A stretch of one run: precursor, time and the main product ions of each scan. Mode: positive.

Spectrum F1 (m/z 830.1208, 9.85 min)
peak_list = [(717.518, 8), (619.432, 4), (601.423, 6), (561.394, 5), (546.373, 5), (545.366, 5), (544.396, 4), (543.381, 11), (503.352, 5), (487.324, 9), (486.353, 4), (485.343, 7), (463.363, 5), (445.315, 4), (429.281, 16), (427.303, 9), (422.352, 5), (387.268, 9), (372.237, 5), (371.241, 16), (369.261, 15), (311.219, 9), (289.235, 10), (255.159, 8), (233.174, 23), (232.200, 7), (231.195, 31), (191.162, 4), (185.136, 5), (175.132, 16), (174.156, 12), (173.154, 100), (118.094, 4), (117.091, 23), (115.113, 36), (115.075, 5)]

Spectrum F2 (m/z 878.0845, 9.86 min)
peak_list = [(874.573, 3), (845.596, 9), (845.093, 18), (844.592, 41), (844.201, 4), (844.091, 84), (843.976, 3), (843.590, 100), (101.072, 5)]

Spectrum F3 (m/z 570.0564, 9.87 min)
peak_list = [(570.056, 100), (563.377, 3), (485.344, 2), (445.311, 1), (437.291, 2), (429.280, 3), (387.272, 1), (371.239, 2), (369.260, 2), (313.196, 1), (311.217, 2), (173.153, 4), (117.091, 2), (115.112, 2)]

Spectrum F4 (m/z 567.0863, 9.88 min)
peak_list = [(564.381, 28), (563.377, 60), (544.382, 24), (505.331, 25), (445.312, 26), (427.300, 33), (387.271, 29), (371.239, 31), (369.262, 30), (311.219, 31), (231.195, 21), (173.154, 100), (117.091, 40), (115.112, 33)]

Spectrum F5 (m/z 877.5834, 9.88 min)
peak_list = [(874.602, 3), (874.109, 2), (873.614, 3), (873.111, 3), (845.600, 9), (845.272, 3), (845.093, 25), (844.590, 48), (844.092, 79), (843.820, 3), (843.694, 4), (843.589, 100), (563.368, 2), (173.160, 3), (101.070, 3)]

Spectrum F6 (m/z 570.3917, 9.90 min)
peak_list = [(570.391, 100), (563.374, 2), (505.335, 3), (487.321, 1), (445.314, 2), (429.281, 1), (379.254, 2), (371.238, 2), (369.260, 2), (311.221, 1), (173.153, 4), (117.091, 2)]

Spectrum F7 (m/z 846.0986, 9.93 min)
peak_list = [(844.596, 49), (844.094, 97), (843.593, 100)]

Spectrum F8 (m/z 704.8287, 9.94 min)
peak_list = [(701.794, 41), (690.478, 51), (690.124, 67), (679.463, 82), (671.973, 44), (621.414, 56), (571.079, 42), (554.367, 56), (553.845, 63), (506.342, 47), (496.828, 100), (467.814, 84), (467.308, 73), (447.291, 89), (438.289, 83), (410.248, 63), (409.270, 77), (389.252, 97), (351.736, 42), (341.192, 48), (317.881, 40), (313.199, 75), (291.234, 47), (245.045, 46), (233.175, 48), (190.030, 40), (175.132, 48), (157.121, 77), (117.090, 62), (87.045, 57)]

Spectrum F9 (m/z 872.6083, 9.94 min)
peak_list = [(872.613, 100), (870.765, 5), (870.122, 5), (869.161, 5), (865.677, 7), (862.680, 4), (845.118, 9), (844.592, 10), (844.092, 14), (843.590, 30), (818.207, 5), (602.437, 6), (534.930, 4), (489.347, 4), (487.315, 4), (467.939, 4), (446.349, 4), (445.316, 6), (429.279, 6), (412.859, 4), (404.894, 4), (398.791, 4), (331.947, 4), (327.148, 4), (272.696, 5), (255.147, 4), (249.208, 7), (233.173, 4), (231.191, 11), (200.949, 4), (188.794, 4), (173.154, 8), (137.060, 4), (117.094, 4), (115.111, 6), (94.913, 4)]

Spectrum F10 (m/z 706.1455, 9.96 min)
peak_list = [(706.145, 41), (690.151, 7), (687.146, 8), (686.793, 8), (670.961, 7), (640.957, 7), (551.943, 7), (532.836, 7), (516.352, 8), (496.316, 8), (478.748, 7), (457.295, 7), (453.841, 6), (430.911, 9), (390.266, 7), (389.257, 10), (385.278, 7), (380.233, 7), (362.922, 20), (331.209, 18), (313.203, 8), (294.948, 12), (279.985, 7), (276.931, 7), (228.964, 9), (226.952, 100), (216.917, 9), (159.967, 7), (158.963, 28), (90.978, 13)]

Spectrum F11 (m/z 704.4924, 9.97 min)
peak_list = [(702.384, 4), (688.578, 5), (679.592, 4), (556.810, 2), (498.922, 4), (498.886, 4), (494.293, 3), (467.301, 3), (434.846, 3), (430.914, 7), (380.940, 4), (362.928, 15), (331.960, 3), (306.904, 4), (296.941, 3), (296.873, 3), (294.936, 5), (263.957, 3), (258.085, 4), (256.919, 4), (227.956, 10), (226.951, 100), (216.923, 2), (177.112, 3), (158.965, 18), (117.091, 3), (90.976, 7)]

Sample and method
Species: Homo sapiens
Mass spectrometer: maXis
Study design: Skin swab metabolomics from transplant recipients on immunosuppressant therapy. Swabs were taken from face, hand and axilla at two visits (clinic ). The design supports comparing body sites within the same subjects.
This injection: material: axilla skin swab; extract: methanol 100%; method: reverse phase C18, ESI positive, maXis Impact HD; time: clinic visit; side: Right; clinical group: transplant recipients, chronic illness; treatment: immunosuppressant therapy after organ transplant
Title: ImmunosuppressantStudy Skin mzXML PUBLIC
